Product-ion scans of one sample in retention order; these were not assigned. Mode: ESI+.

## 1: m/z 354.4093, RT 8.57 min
80.9470 36, 113.0730 63, 121.0649 50, 135.0827 51, 145.1049 43, 161.1334 65
216.9210 53, 237.1072 47, 246.2392 64, 270.1359 46, 293.2705 43, 313.2150 58
331.3066 96, 331.3356 31, 332.3026 59, 339.2419 34, 351.8315 37, 354.4087 1000

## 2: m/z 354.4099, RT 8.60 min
117.0767 94, 145.1384 69, 198.1471 69, 226.9991 69, 273.0910 63, 289.0235 53
295.2791 67, 313.2890 45, 314.7471 54, 315.3011 67, 327.0757 58, 329.2833 63
330.8725 47, 331.3043 86, 337.7532 34, 343.0089 48, 351.0935 40, 354.4093 1000

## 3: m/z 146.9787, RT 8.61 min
80.9470 496, 104.0452 1000, 123.9672 452, 125.9695 435, 133.9608 365

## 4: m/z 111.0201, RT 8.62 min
88.0038 1000, 98.0061 813, 98.9650 780, 101.1244 339, 109.0236 712

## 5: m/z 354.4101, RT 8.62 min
89.0400 59, 126.0186 74, 131.0899 61, 135.0756 60, 145.1024 75, 155.1313 61
163.1102 55, 216.9442 83, 238.0355 73, 291.9475 63, 313.2905 94, 331.3102 164
331.3680 78, 332.3071 106, 332.3567 64, 334.3202 67, 349.3159 58, 354.4082 1000

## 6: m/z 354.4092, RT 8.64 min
80.9434 59, 82.9463 51, 95.0162 70, 111.0674 71, 113.0772 56, 161.0981 62
214.1483 44, 216.9355 70, 222.0543 61, 241.0786 79, 288.8614 45, 311.8056 22
313.7851 50, 331.3000 74, 351.1866 77, 351.8315 26, 352.2567 50, 354.4099 1000

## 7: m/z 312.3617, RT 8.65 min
104.8587 132, 177.1696 204, 181.0967 161, 184.8912 155, 226.9512 105, 249.2210 191
259.8679 181, 312.3631 1000

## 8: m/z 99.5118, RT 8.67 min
97.6895 189, 99.5115 1000

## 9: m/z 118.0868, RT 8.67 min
80.9129 267, 112.8363 162, 118.0848 1000

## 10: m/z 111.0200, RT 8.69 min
88.0020 734, 89.0025 874, 92.9483 658, 97.0128 557, 98.0050 722, 98.9531 658
106.0120 1000, 109.0008 354, 109.0195 912, 111.0200 253

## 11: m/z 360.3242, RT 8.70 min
158.9629 167, 163.0747 194, 184.8968 279, 190.8996 225, 221.1280 189, 226.9511 311
244.8404 198, 247.8733 167, 272.9596 194, 277.8919 216, 294.9136 122, 297.0923 185
315.9580 194, 321.9260 131, 324.8037 243, 340.8658 216, 354.7683 77, 360.3275 1000

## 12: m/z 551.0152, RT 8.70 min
80.9487 840, 133.9735 800, 156.9616 880, 214.9636 1000, 226.9481 613, 236.9051 667
263.8277 773, 288.9289 653, 298.7978 520, 301.8536 547, 318.9297 706, 421.1114 626
494.2065 547, 504.6512 547, 528.0084 533, 537.4996 867, 539.4944 667, 548.8393 587

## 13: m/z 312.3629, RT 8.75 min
178.8830 159, 184.8911 185, 276.9416 94, 293.7403 105, 312.3612 1000

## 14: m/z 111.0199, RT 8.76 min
88.0048 468, 89.0006 484, 91.0016 349, 92.9444 413, 94.0613 500, 97.0089 1000
97.9510 270, 98.0089 579, 100.0117 381, 100.9545 127, 101.0076 492, 103.0123 214
106.0149 587, 108.9467 103, 109.0235 397

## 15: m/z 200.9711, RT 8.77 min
126.9688 417, 156.1382 269, 161.9696 361, 177.9535 593, 184.8938 287, 200.9745 1000

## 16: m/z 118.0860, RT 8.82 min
118.0855 1000

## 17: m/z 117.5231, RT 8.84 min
116.9423 1000, 116.9724 929, 117.9808 857

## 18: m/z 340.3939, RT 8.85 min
94.8864 69, 149.9752 82, 153.1666 71, 162.9021 86, 190.9024 79, 217.0643 46
270.9696 64, 311.1354 77, 321.2629 94, 338.2831 62, 338.3458 72, 340.3943 1000

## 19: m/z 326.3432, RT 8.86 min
97.1010 178, 116.1075 174, 158.9601 233, 178.8990 191, 190.9052 178, 202.8961 263
206.8856 169, 210.9630 242, 217.8793 212, 233.9088 318, 261.8911 1000, 261.9261 182
263.8891 263, 264.1637 212, 279.9038 339, 282.8484 292, 284.2989 373, 293.7370 203

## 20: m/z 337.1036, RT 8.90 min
89.0550 362, 99.0856 391, 141.1732 293, 152.0932 339, 168.0341 310, 174.9956 207
181.0751 322, 184.8855 253, 189.0089 310, 192.1843 276, 194.9391 207, 218.8691 316
289.8552 230, 300.8076 391, 303.2987 224, 319.2845 218, 331.9433 310, 337.1041 1000

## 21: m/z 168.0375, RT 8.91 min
83.0313 178, 108.9965 40, 109.0650 138, 125.0829 148, 151.0116 1000, 152.0148 155
153.0656 158, 159.0329 108, 164.1119 67, 168.0386 485

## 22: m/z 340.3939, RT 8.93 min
80.9541 129, 97.1010 147, 111.0799 188, 128.1071 156, 184.8858 95, 215.1560 134
223.2023 111, 247.1665 84, 255.1561 91, 283.1126 138, 298.3066 75, 299.2069 147
321.3022 102, 326.7378 41, 338.3392 104, 338.8026 82, 338.8465 32, 340.3938 1000

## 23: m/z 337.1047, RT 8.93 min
95.0840 80, 100.9166 72, 167.0283 240, 186.1964 203, 196.0901 148, 197.0824 232
208.9122 160, 224.1269 203, 291.1805 190, 294.1119 127, 294.1461 114, 296.3288 198
297.2329 177, 303.3060 165, 307.1264 114, 320.3052 177, 326.8492 101, 337.1066 1000

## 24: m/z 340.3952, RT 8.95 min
95.0900 65, 112.1154 66, 133.9737 52, 142.1223 45, 170.1569 51, 173.1129 45
190.8944 32, 206.9230 42, 211.1308 55, 225.9074 49, 253.3052 51, 259.1316 43
272.8155 54, 325.2379 32, 338.0971 37, 338.3164 42, 338.3494 61, 340.3947 1000

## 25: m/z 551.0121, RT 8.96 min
117.9551 544, 184.8860 544, 190.8999 671, 196.9738 772, 216.9244 557, 245.9431 582
263.0085 899, 304.1205 557, 344.8638 759, 349.7207 633, 354.4132 570, 419.7057 658
439.1990 608, 527.9924 911, 528.0594 1000, 528.9826 620, 536.9999 937, 545.9563 608

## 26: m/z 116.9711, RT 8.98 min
115.9628 1000, 116.9703 908

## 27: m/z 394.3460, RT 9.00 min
87.0442 281, 113.1279 247, 150.0336 149, 168.0421 192, 226.9541 102, 227.0111 157
272.1719 132, 292.9981 68, 298.7668 140, 311.9600 221, 323.2614 213, 324.1270 60
337.0922 238, 365.2086 64, 369.1857 157, 373.8143 221, 394.3438 1000

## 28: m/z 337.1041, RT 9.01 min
95.0860 592, 126.0253 398, 168.0318 408, 168.0549 694, 184.8912 531, 202.8423 623
218.8664 408, 254.8703 439, 288.6992 306, 288.9255 153, 296.1440 306, 303.2991 337
313.8907 357, 319.2813 490, 322.3149 337, 335.1787 510, 337.1033 1000

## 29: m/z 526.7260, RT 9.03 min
164.9282 348, 184.8852 271, 190.9010 1000, 191.8982 316, 237.1104 290, 297.8984 297
303.7981 316, 324.8041 355, 344.7788 329, 346.7824 426, 352.7907 355, 387.8032 374
438.7907 335, 446.7343 316, 480.3883 277, 499.6757 303, 509.7826 297, 520.8796 329

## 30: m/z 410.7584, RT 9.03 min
158.1845 916, 184.8859 848, 190.8999 864, 211.0960 627, 246.1987 102, 273.0749 848
278.9072 1000, 282.8152 949, 298.7087 322, 302.8271 746, 365.8171 966, 381.2890 390
389.7984 542, 390.8117 305, 393.3507 949, 394.3251 932

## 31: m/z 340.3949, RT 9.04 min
125.0953 93, 209.9048 110, 238.8891 76, 303.3062 59, 312.8598 94, 331.4045 88
338.3404 69, 340.3935 1000

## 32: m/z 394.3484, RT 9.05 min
127.1482 174, 151.1022 237, 158.9655 131, 244.8499 225, 246.0396 25, 314.7756 208
322.2493 254, 323.2581 136, 341.7842 131, 347.3156 140, 354.8398 119, 367.2099 250
369.8355 161, 373.1999 136, 373.7992 178, 377.3282 275, 383.1234 250, 394.3502 1000

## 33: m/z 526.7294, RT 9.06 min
97.0991 381, 125.0409 704, 129.9544 441, 168.0345 458, 180.8722 661, 190.9029 390
192.9047 805, 208.9180 1000, 239.1258 373, 252.8732 390, 266.1126 390, 292.8452 390
364.7911 398, 367.0233 441, 436.7483 432, 456.7394 466, 479.4126 398, 523.5917 508

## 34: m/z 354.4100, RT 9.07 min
126.0879 122, 190.9108 151, 242.8445 71, 244.8904 37, 264.9561 95, 271.0713 64
284.8314 77, 313.0251 154, 338.3419 54, 351.9174 62, 352.1786 91, 354.4108 1000

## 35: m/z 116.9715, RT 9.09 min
116.1077 787, 117.1554 1000

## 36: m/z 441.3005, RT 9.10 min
162.9048 454, 184.8820 788, 260.7597 91, 302.0439 682, 309.2241 591, 312.8352 454
315.1649 651, 316.1598 621, 354.7650 1000, 359.3780 924, 382.7539 666, 392.7910 485
394.7635 409, 409.2838 500, 422.2222 561, 439.2322 409, 439.2947 864, 439.5239 712

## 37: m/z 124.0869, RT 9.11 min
105.9486 43, 124.0867 1000

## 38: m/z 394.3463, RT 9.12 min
82.9482 240, 90.9771 173, 132.9860 188, 157.0862 250, 158.9655 284, 164.9129 269
168.0370 197, 184.8870 207, 226.9543 178, 239.9873 236, 278.7744 274, 293.2774 245
322.2671 269, 351.1906 207, 375.3035 216, 380.7612 264, 391.9207 212, 394.3442 1000

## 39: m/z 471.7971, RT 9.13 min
107.9759 541, 137.0106 336, 191.0674 164, 246.8354 353, 284.8164 1000, 287.8083 312
297.7988 394, 306.1379 238, 320.8499 377, 322.9043 123, 325.3667 49, 337.0924 517
413.3316 74, 424.7298 402, 425.7383 426, 427.7424 98, 434.3047 475, 469.3674 549

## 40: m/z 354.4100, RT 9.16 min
184.8885 141, 190.9080 132, 216.9180 222, 226.1553 105, 263.1180 74, 272.1491 94
284.8145 103, 304.8453 99, 313.7675 85, 320.9959 56, 323.9375 16, 330.8835 85
334.9678 13, 354.4101 1000

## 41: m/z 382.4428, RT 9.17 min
80.9488 379, 104.0034 319, 114.9601 242, 184.8804 220, 184.9859 264, 185.8928 330
190.7981 313, 200.8681 209, 216.9210 258, 237.1103 236, 268.8501 176, 337.8300 286
357.2254 286, 357.8042 357, 382.4435 1000

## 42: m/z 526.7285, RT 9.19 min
90.9789 244, 136.0942 293, 173.9900 224, 190.9034 1000, 191.9035 284, 192.8907 219
232.8681 249, 252.8779 199, 276.1349 289, 290.1669 269, 301.8639 204, 305.1541 204
310.8374 214, 342.7826 308, 383.3137 254, 384.7396 308, 391.8810 224, 412.7575 254

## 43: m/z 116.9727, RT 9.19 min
115.9619 1000, 117.0649 911

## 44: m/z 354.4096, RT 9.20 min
90.9751 266, 115.9641 177, 149.1340 173, 169.9519 131, 218.9223 190, 226.9482 156
293.1104 219, 318.8445 114, 329.1570 203, 352.2193 181, 354.4107 1000

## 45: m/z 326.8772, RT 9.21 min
90.8671 508, 90.9770 1000, 117.0907 460, 158.9656 492, 183.2083 405, 202.8621 556
212.8846 373, 215.9119 468, 233.9038 516, 245.8898 357, 251.0130 532, 261.8949 381
262.9011 500, 263.8913 413, 279.8939 389, 281.8996 413, 284.9084 389, 302.9253 397

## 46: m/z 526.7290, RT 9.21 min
117.0886 247, 177.1113 232, 184.8939 314, 190.9019 1000, 208.9109 428, 244.8497 201
252.8779 325, 278.8206 289, 285.8049 268, 353.8067 247, 357.1463 222, 381.3275 201
412.8950 211, 441.7978 201, 457.8444 247, 460.6519 273, 482.8921 217, 487.3978 268

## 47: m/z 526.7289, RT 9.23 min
89.0570 315, 90.9752 451, 184.8940 271, 190.9041 1000, 191.8997 302, 208.9122 247
216.9180 364, 282.8251 284, 289.9132 265, 305.1682 327, 358.8127 290, 378.7350 247
414.9133 253, 415.8209 302, 453.7278 333, 483.3904 278, 523.6097 265, 524.4203 327

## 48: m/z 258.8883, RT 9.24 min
90.9773 720, 90.9922 421, 148.9593 228, 235.8904 1000

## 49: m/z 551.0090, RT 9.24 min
90.9733 695, 175.9914 1000, 184.9102 573, 208.9141 768, 219.0901 902, 249.0014 573
257.2435 841, 261.8940 719, 302.1266 622, 326.8745 597, 333.2091 1000, 384.7359 561
387.4664 561, 446.7214 707, 482.7613 792, 528.3970 817, 528.9999 683, 548.3646 732

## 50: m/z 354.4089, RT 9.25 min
91.8820 43, 115.9642 203, 158.9631 168, 190.9164 215, 211.0441 148, 213.1373 141
220.0123 371, 277.8393 184, 288.8617 246, 295.0847 152, 311.1709 211, 315.1920 215
330.9669 145, 333.3545 98, 341.1966 176, 354.4113 1000

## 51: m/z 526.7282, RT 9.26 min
90.9771 386, 168.0345 279, 173.1495 323, 184.8860 291, 190.9018 1000, 196.8678 361
208.9184 291, 243.9394 323, 252.8845 297, 285.8355 304, 352.8206 247, 360.8154 253
383.3298 279, 388.2810 456, 391.9169 367, 455.7503 348, 464.7148 361, 478.6949 354

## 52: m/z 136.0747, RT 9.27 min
117.9578 1000, 117.9788 354, 130.1698 53, 136.0745 434

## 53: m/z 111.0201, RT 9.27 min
97.0073 312, 97.0659 411, 97.9512 354, 98.0063 182, 98.9632 224, 99.9505 255
100.0141 1000, 100.9547 271, 106.0146 927, 108.9760 130, 109.0258 385, 109.0798 99
111.0214 677

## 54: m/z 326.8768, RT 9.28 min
90.9761 917, 158.9633 1000, 160.9696 388, 184.8833 388, 190.9082 372, 210.8825 421
217.8813 471, 221.8680 388, 234.9055 413, 235.8815 364, 243.8896 488, 249.0268 380
251.9150 355, 261.9029 917, 262.8893 471, 279.9065 388, 284.9255 587, 285.9163 397

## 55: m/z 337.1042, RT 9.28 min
186.0827 629, 190.9082 919, 200.8542 177, 200.9472 613, 252.8783 1000, 268.9579 710
277.1075 758, 296.8667 726, 316.1317 806, 319.2853 403

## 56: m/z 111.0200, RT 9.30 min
88.0059 388, 89.0010 488, 97.0083 1000, 98.0071 496, 98.9571 388, 100.0107 806
101.0067 589, 106.0137 667, 109.0196 582, 111.0191 349

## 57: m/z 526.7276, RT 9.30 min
90.9732 315, 184.8907 392, 188.9025 577, 190.9056 1000, 206.9170 400, 218.1024 346
231.9347 423, 242.8505 369, 256.9310 354, 282.8851 331, 298.3443 362, 328.8000 346
342.7622 369, 381.3352 392, 390.7838 408, 456.8325 354, 464.7185 392, 509.3961 377

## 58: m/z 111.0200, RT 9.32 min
88.0038 475, 92.9463 500, 97.0083 1000, 98.0061 616, 99.0065 458, 99.0975 525
100.0148 800, 101.0105 442, 106.0139 566, 107.0112 525, 108.9924 325, 109.0186 492

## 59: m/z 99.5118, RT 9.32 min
97.0070 733, 99.5135 1000

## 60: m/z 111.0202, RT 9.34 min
87.9983 420, 94.0459 336, 97.0083 977, 98.0084 1000, 100.0140 443, 101.0125 496
106.0244 145, 106.0530 160, 106.9475 412, 107.0113 718, 109.0631 92

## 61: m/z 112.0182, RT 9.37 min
89.0044 139, 100.0119 1000, 106.0140 903, 106.1267 167, 112.0205 861

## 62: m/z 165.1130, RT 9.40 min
107.0584 454, 123.0899 462, 124.0911 1000, 124.1066 681, 125.0674 378, 165.1136 647

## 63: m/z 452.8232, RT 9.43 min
80.9462 778, 216.9230 1000, 216.9529 222, 226.9510 389, 246.1266 213, 281.3056 148
286.8105 231, 300.8422 352, 303.1638 370, 314.8456 565, 315.8553 296, 316.1945 611
326.8777 287, 327.8704 370, 337.0992 250, 341.3648 463, 390.2099 278, 451.2365 472

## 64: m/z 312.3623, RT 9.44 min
90.9902 268, 141.1614 154, 162.9095 254, 204.0671 175, 242.8502 197, 288.1114 158
312.3636 1000

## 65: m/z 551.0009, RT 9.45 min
158.9677 606, 175.9542 402, 181.9563 386, 200.8622 346, 218.8456 449, 248.8568 409
270.9399 346, 298.3472 331, 309.9125 331, 353.7989 339, 356.7703 346, 386.1560 425
396.8271 339, 396.8826 402, 435.8298 331, 509.3956 370, 527.9877 1000, 529.4799 394

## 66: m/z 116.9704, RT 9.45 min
113.9561 1000

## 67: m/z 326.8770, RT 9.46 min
90.9765 1000, 158.9640 546, 159.9669 341, 160.9162 205, 202.8534 178, 203.0629 222
204.8630 351, 209.9188 249, 210.8905 232, 251.9112 292, 254.8255 254, 256.8829 232
260.8169 319, 261.9020 611, 279.9038 378, 282.8982 319, 286.0869 286, 302.9007 227

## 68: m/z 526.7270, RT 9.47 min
190.9016 1000, 191.9033 353, 200.8537 301, 242.8471 308, 273.1038 361, 285.8146 346
286.8474 398, 290.8511 278, 330.9805 384, 332.8820 331, 344.1250 301, 355.8509 406
358.8159 293, 360.8107 316, 388.8718 338, 456.7640 368, 479.7687 398, 480.7315 406

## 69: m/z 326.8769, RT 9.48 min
90.9794 500, 158.9616 1000, 159.9695 323, 176.9710 338, 193.1474 404, 202.1010 375
216.8914 368, 240.8747 323, 243.8862 390, 253.8808 331, 261.8583 360, 263.8888 316
265.8982 456, 267.0112 346, 268.1494 412, 279.9048 603, 303.9221 434, 325.3232 368

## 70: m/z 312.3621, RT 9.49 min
162.9045 84, 168.0419 97, 178.8749 160, 184.8899 99, 228.0664 110, 253.9062 110
294.9032 139, 295.1593 107, 299.2272 86, 307.0983 131, 310.1401 55, 310.2382 154
312.3624 1000

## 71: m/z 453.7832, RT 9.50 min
82.9426 593, 90.9761 778, 147.0075 790, 168.0574 642, 208.9177 654, 216.9178 790
226.2238 852, 226.9469 753, 228.9319 481, 256.9691 1000, 284.8108 605, 284.9081 506
286.8307 494, 287.1203 494, 340.7811 543, 407.3309 494, 413.2785 876, 436.3780 519

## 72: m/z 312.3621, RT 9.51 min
170.9641 227, 184.8884 166, 194.1046 58, 195.9369 22, 201.0314 94, 242.8442 242
242.9247 112, 243.9421 227, 282.8616 278, 312.3646 1000

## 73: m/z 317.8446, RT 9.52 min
80.9509 767, 184.9019 917, 190.9023 950, 198.2450 100, 236.1132 667, 249.9243 850
250.9909 817, 272.9727 283, 291.9033 1000, 303.0428 700

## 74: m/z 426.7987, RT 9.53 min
90.9742 797, 147.0125 891, 184.8889 766, 190.9010 766, 212.9050 828, 232.0559 750
258.8908 719, 268.8207 750, 284.8245 719, 298.9319 734, 322.8006 719, 368.4146 703
379.8000 797, 381.8286 797, 382.7420 656, 388.7039 922, 409.3399 938, 425.2772 1000

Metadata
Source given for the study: Homo sapiens
Mass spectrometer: maXis
Material: personal beauty product
Method: UPLC-Q-TOF maXis positive mode
Data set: Personal Beauty products used during T0 and T7-T9
